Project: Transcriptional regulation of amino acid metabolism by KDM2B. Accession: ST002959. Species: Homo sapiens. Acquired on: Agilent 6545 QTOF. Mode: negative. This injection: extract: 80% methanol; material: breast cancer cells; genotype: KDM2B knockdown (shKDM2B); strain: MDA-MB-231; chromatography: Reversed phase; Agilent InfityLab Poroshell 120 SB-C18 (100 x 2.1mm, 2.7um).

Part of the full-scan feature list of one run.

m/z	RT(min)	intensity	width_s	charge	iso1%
267.0101	10.18	3.9e4	5	-	-
429.0200	10.18	3.5e4	3	-	-
479.1672	10.21	5.8e4	4	1	24
448.1546	10.22	5.6e4	5	1	28
345.0382	10.22	4.1e4	12	-	-
880.4085	10.22	5.9e4	4	2	86
194.0451	10.24	2.2e5	4	-	-
243.1235	10.24	2.0e5	5	1	12
461.1665	10.24	5.2e4	5	1	25
245.0017	10.26	1.2e5	92	-	-
257.1397	10.26	1.8e5	8	1	16
349.0132	10.26	8.8e4	235	-	-
299.1502	10.26	3.8e4	15	1	21
299.0164	10.27	5.8e4	239	-	-
949.4086	10.30	6.0e4	4	1	55
331.0221	10.30	5.9e4	14	-	-
245.1030	10.30	4.7e4	6	-	-
409.0138	10.31	3.5e4	66	-	-
379.0396	10.32	3.6e4	5	-	-
448.1544	10.33	6.0e4	5	1	29
188.9970	10.33	3.6e4	7	-	-
215.0922	10.34	3.7e4	8	-	-
191.0341	10.37	6.7e4	4	-	-
297.0364	10.37	3.9e4	8	-	-
409.0504	10.40	3.4e4	14	-	-
267.0907	10.41	1.5e5	5	1	15
321.0175	10.41	1.0e5	92	-	-
1172.5954	10.41	6.3e4	4	2	95
268.9854	10.42	9.5e4	34	-	-
452.0964	10.42	7.6e4	9	-	-
1080.5179	10.42	3.6e4	4	2	77
229.1078	10.42	7.3e4	4	-	-
379.0034	10.42	4.3e4	47	-	-
257.0019	10.43	3.4e4	8	-	-
379.0397	10.44	4.8e4	15	-	-
429.0198	10.44	3.3e4	18	-	-
301.0115	10.45	9.9e4	143	-	-
315.0276	10.45	7.5e4	142	-	-
259.1183	10.45	4.7e4	9	-	-
242.9855	10.45	4.4e4	17	-	-
405.0006	10.45	3.6e4	110	-	-
207.0039	10.46	4.3e4	25	-	-
245.1032	10.47	2.0e5	5	1	13
409.0136	10.47	3.6e4	8	-	-
361.1504	10.47	3.3e4	5	-	-
281.0056	10.48	4.8e4	9	-	-
992.5284	10.48	3.7e4	5	2	121
769.4230	10.49	2.0e5	4	2	78
201.1126	10.49	1.1e5	5	-	-
1100.5256	10.49	6.6e4	4	2	95
787.4133	10.49	6.0e4	4	2	90
311.0145	10.49	5.2e4	37	-	-
288.9914	10.50	6.0e4	7	-	-
297.0166	10.51	4.4e4	12	-	-
375.1657	10.54	2.1e5	4	1	20
799.3693	10.54	3.3e4	8	1	37
257.1397	10.59	1.4e5	14	-	-
367.0030	10.59	1.1e5	150	-	-
285.0166	10.59	6.4e4	67	-	-
301.0118	10.61	8.9e4	7	-	-
258.1713	10.63	1.1e5	4	-	-
287.0322	10.63	9.7e4	51	-	-
377.0437	10.63	4.2e4	73	-	-
419.0165	10.63	3.4e4	3	-	-
447.0114	10.63	3.3e4	50	-	-
365.0245	10.64	1.0e5	49	-	-
363.0291	10.64	6.4e4	158	-	-
281.0057	10.65	5.5e4	10	-	-
154.9915	10.65	3.9e4	191	-	-
273.0169	10.66	2.8e5	228	-	-
284.9972	10.66	4.8e4	3	-	-
677.3444	10.66	3.5e4	5	2	78
680.3174	10.67	7.9e4	5	2	83
333.0185	10.68	1.3e5	60	-	-
511.1330	10.68	7.6e4	4	1	24
229.1439	10.69	1.9e5	5	-	-
880.9238	10.69	7.2e4	4	2	110
407.0352	10.70	3.3e4	46	-	-
271.0010	10.72	1.1e5	57	-	-
475.1828	10.73	1.1e5	5	1	22
317.0068	10.73	7.4e4	6	-	-
285.0166	10.74	6.3e4	5	-	-
265.9947	10.77	3.9e4	32	-	-
324.9930	10.78	6.6e4	20	-	-
202.0185	10.78	6.0e4	52	-	-
735.8666	10.79	1.5e5	4	2	78
840.4734	10.79	3.8e4	2	2	84
255.0697	10.81	1.7e5	4	1	13
360.2391	10.83	6.3e4	6	1	21
365.1177	10.83	3.1e5	5	1	16
257.1397	10.85	1.0e5	6	1	19
343.0220	10.85	5.1e4	39	-	-
716.3621	10.85	4.4e4	5	1	34
325.0128	10.86	6.9e4	10	1	12
281.0050	10.86	5.1e4	27	-	-
187.0966	10.87	4.7e4	20	-	-
98.9476	10.87	3.4e4	14	-	-
862.4761	10.88	3.4e4	4	2	103
238.9946	10.89	1.8e5	33	-	-
229.0534	10.89	1.0e5	5	-	-
